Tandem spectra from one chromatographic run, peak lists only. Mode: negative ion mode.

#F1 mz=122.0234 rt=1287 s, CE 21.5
122.0236 100
69.9344 77
94.0283 48
65.9487 6
101.1098 6

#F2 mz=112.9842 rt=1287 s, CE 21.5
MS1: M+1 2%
68.9942 100
112.9842 10

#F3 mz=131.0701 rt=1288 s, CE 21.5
113.9249 100
131.0701 48
87.0436 43
99.9244 41
70.8950 33
85.0644 29
70.8908 20
124.9742 11
113.0225 10
91.0239 9
124.1092 8
85.0284 8

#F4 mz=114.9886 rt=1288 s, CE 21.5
99.9243 100
68.9942 45
97.9298 18
71.0019 9
71.0061 6

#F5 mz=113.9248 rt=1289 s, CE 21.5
68.9942 100
69.9976 87
113.9249 83
97.9299 11

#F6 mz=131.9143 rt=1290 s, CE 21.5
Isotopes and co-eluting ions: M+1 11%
115.9193 100
68.9637 30
68.9594 21
99.9243 8
100.9323 8

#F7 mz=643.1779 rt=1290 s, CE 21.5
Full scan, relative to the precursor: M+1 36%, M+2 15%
158.9744 100
115.9194 49
100.9322 27
392.1542 5
124.0176 5
404.2405 5

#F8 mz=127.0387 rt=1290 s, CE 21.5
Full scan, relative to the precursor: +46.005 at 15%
83.0486 100
127.0387 37
54.9218 27

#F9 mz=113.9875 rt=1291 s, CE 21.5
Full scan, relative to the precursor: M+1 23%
68.9942 100
69.9976 95
113.9877 23
97.9300 10
59.0487 4

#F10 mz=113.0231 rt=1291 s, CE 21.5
68.9942 100

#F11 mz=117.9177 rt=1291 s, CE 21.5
99.9243 100
117.9177 33
100.9244 15
101.9228 4

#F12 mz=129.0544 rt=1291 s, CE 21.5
85.0279 100
129.0543 61
92.8878 27
56.9628 22

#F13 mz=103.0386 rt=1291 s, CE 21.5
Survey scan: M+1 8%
57.0331 100
103.0387 28
59.0486 22
100.9244 16
59.0123 7

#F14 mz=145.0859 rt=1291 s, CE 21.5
115.9193 100
100.9321 36
116.9195 12
101.0594 10
83.0486 9
99.9245 7
145.0854 7
116.9274 5
99.0801 4

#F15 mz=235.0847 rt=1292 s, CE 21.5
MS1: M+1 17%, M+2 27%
145.0157 100
90.9320 80
202.9395 54
146.9584 52
128.9843 41
102.9320 36
106.9273 34
203.9414 29
178.0400 22
123.1370 21
81.0618 20
165.8831 20
77.9419 19
57.9763 17

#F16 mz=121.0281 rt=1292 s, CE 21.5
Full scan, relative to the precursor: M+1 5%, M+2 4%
121.0281 100
94.0282 3
78.0620 2

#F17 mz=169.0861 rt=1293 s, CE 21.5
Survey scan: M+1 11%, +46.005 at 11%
125.0958 100
169.0860 38
70.8944 19
71.0486 8
125.0595 7

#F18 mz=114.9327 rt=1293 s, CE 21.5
114.9327 100
99.9243 75
68.9942 49
97.9299 12
59.0123 4
69.0238 4
102.1115 4

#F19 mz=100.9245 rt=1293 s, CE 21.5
100.9245 100
70.4621 20

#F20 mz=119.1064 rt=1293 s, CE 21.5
100.9245 100
101.9225 32

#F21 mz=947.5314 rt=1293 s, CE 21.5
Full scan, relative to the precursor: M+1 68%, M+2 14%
639.2944 100
855.5219 62
579.2000 39
595.3047 31
611.3019 17
947.5278 14
535.2115 10
593.2914 9
798.6188 7
270.9660 7
288.9759 7
803.3682 7
537.3818 6
916.2662 6
359.8864 6
638.3021 6
71.0346 6
537.2590 5

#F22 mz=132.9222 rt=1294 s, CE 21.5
115.9193 100
132.9221 20
100.9324 5

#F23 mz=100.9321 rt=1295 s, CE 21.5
100.9321 100
70.9128 1

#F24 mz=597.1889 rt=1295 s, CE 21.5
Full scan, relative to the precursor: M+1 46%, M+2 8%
158.9745 100
115.9194 42
100.9321 17
112.9842 11

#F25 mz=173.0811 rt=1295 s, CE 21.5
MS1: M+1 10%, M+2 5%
173.0809 100
111.0801 52
116.9271 12
59.0122 10
115.9194 8
99.9243 8
127.1121 6
129.8777 4
100.9323 3
129.0901 3
135.9065 3

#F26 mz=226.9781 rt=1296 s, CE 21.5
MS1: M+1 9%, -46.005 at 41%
112.9843 100
68.9941 6

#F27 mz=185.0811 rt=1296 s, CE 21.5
156.8938 100
141.0908 73
140.8987 71
185.0813 66
125.0958 26
71.0351 14
71.0391 14
123.0796 10
97.0642 9
52.9941 6

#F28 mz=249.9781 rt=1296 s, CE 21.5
103.9190 100
204.9795 66
171.0717 50
105.0112 46
112.9831 42
155.0921 42
75.0071 38
188.9737 38
239.9864 37

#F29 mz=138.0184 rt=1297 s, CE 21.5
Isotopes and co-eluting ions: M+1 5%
138.0184 100
108.0202 9
109.8956 3
110.9799 2

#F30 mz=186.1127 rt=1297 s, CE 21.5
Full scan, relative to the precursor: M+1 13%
186.1126 100
125.0959 57
158.8921 24
142.8966 16
127.8878 3
59.0125 3
153.0782 2
180.1221 2

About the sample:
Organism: Solanum lycopersicum
MS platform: Thermo Q Exactive Plus Orbitrap
Method: C30 reversed phase, negative mode
Extract: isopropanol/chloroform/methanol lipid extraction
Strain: Moneymaker
Treatment: hypoxia (48 h waterlogging)
Material: roots
Run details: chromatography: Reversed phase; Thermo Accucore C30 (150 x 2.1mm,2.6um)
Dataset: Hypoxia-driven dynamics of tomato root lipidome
